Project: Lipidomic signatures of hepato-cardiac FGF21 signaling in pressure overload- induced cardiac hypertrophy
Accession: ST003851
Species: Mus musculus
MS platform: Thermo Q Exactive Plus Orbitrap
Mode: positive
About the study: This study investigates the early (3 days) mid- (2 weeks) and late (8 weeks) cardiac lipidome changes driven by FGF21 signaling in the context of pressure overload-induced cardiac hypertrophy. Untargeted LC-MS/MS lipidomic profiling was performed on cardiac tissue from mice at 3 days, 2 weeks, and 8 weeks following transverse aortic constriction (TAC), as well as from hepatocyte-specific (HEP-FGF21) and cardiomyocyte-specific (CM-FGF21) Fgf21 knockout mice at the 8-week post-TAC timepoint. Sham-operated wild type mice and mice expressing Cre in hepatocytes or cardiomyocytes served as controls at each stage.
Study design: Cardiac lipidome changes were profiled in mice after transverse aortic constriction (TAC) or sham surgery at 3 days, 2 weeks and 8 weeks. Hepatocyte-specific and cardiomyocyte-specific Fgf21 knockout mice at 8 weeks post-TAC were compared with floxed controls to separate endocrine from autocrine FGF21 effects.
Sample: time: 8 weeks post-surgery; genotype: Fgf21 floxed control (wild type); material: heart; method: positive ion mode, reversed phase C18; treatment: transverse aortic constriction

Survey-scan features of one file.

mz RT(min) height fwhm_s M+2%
238.180 0.34 3.8e5 15 -
231.161 0.38 3.4e5 8 -
210.124 0.38 3.2e5 19 -
233.129 0.51 3.4e5 12 -
202.180 0.57 8.6e5 9 -
216.171 0.57 4.2e5 9 -
226.180 0.63 1.1e6 9 -
184.082 0.66 1.2e6 9 -
170.066 0.66 9.7e5 7 -
159.113 0.66 4.7e5 15 -
211.156 0.66 4.4e5 26 -
293.245 0.66 4.4e5 28 -
252.179 0.66 4.2e5 39 -
209.201 0.66 4.2e5 17 -
245.176 0.66 3.9e5 15 -
186.128 0.66 3.8e5 17 -
188.165 0.66 3.6e5 36 -
158.137 0.69 3.8e5 28 -
265.166 0.72 3.8e5 17 -
236.212 0.72 3.7e5 40 -
228.150 0.76 4.0e5 40 -
230.248 0.79 1.2e6 7 -
880.622 0.82 5.0e5 7 -
317.234 0.82 4.3e5 24 -
836.595 0.85 6.2e5 27 -
180.158 0.88 3.9e5 30 -
557.399 0.91 6.1e5 9 -
162.112 0.91 4.5e5 49 -
170.137 1.04 3.6e5 11 -
162.112 1.07 5.2e5 91 -
347.292 1.07 3.5e5 25 -
319.249 1.10 3.7e5 31 -
193.097 1.10 3.3e5 32 -
265.166 1.14 3.6e5 34 -
497.335 1.19 1.0e6 9 -
285.334 1.19 5.7e5 9 -
157.097 1.26 4.1e5 30 -
816.720 1.26 3.6e5 36 -
197.184 1.42 3.6e5 34 -
228.150 1.42 3.5e5 49 -
267.229 1.45 4.0e5 13 -
236.140 1.45 3.8e5 15 -
202.180 1.45 3.6e5 32 -
151.112 1.48 3.5e5 38 -
331.249 1.51 3.6e5 25 -
223.155 1.57 4.3e5 28 -
159.121 1.57 3.3e5 15 -
293.186 1.61 4.2e5 15 -
211.156 1.64 4.1e5 62 -
193.161 1.64 3.5e5 15 -
158.137 1.67 3.3e5 26 -
152.071 1.70 4.0e5 61 -
170.137 1.70 3.3e5 28 -
181.153 1.70 3.1e5 13 -
369.428 1.73 3.8e5 22 -
259.165 1.76 4.1e5 21 -
233.129 1.79 4.2e5 43 -
265.166 1.83 4.4e5 10 -
209.201 1.83 3.6e5 13 -
313.212 1.83 3.3e5 14 -
228.134 1.86 3.7e5 46 -
216.171 1.86 3.6e5 11 -
236.212 1.86 3.6e5 34 -
242.150 1.86 3.3e5 28 -
198.197 1.89 3.7e5 42 -
193.097 1.89 3.6e5 59 -
202.180 1.96 3.5e5 26 -
285.334 2.01 3.5e5 23 -
222.168 2.04 6.4e5 14 -
151.112 2.04 4.0e5 11 -
265.210 2.08 5.2e5 45 -
705.520 2.08 3.5e5 13 -
157.097 2.11 3.8e5 26 -
186.128 2.14 4.0e5 32 -
189.102 2.14 3.3e5 14 -
180.158 2.17 3.8e5 36 -
231.161 2.17 3.6e5 19 -
280.238 2.21 3.5e5 23 -
310.224 2.27 3.6e5 13 -
335.244 2.33 2.9e5 11 -
308.197 2.36 3.5e5 30 -
151.112 2.39 4.1e5 43 -
262.199 2.43 4.3e5 68 -
160.097 2.52 3.2e5 17 -
216.171 2.58 3.7e5 15 -
254.206 2.58 3.2e5 9 -
162.113 2.61 5.7e5 60 -
170.137 2.61 3.3e5 17 -
265.210 2.64 5.2e5 45 -
283.238 2.64 3.6e5 30 -
152.071 2.64 3.5e5 44 -
151.131 2.64 3.4e5 11 -
158.137 2.64 3.3e5 32 -
304.202 2.71 4.1e5 60 -
198.197 2.71 3.9e5 20 -
705.520 2.71 3.3e5 14 -
155.154 2.74 5.7e5 291 -
293.245 2.74 5.5e5 110 -
186.128 2.74 4.4e5 37 -
321.276 2.74 4.3e5 66 -
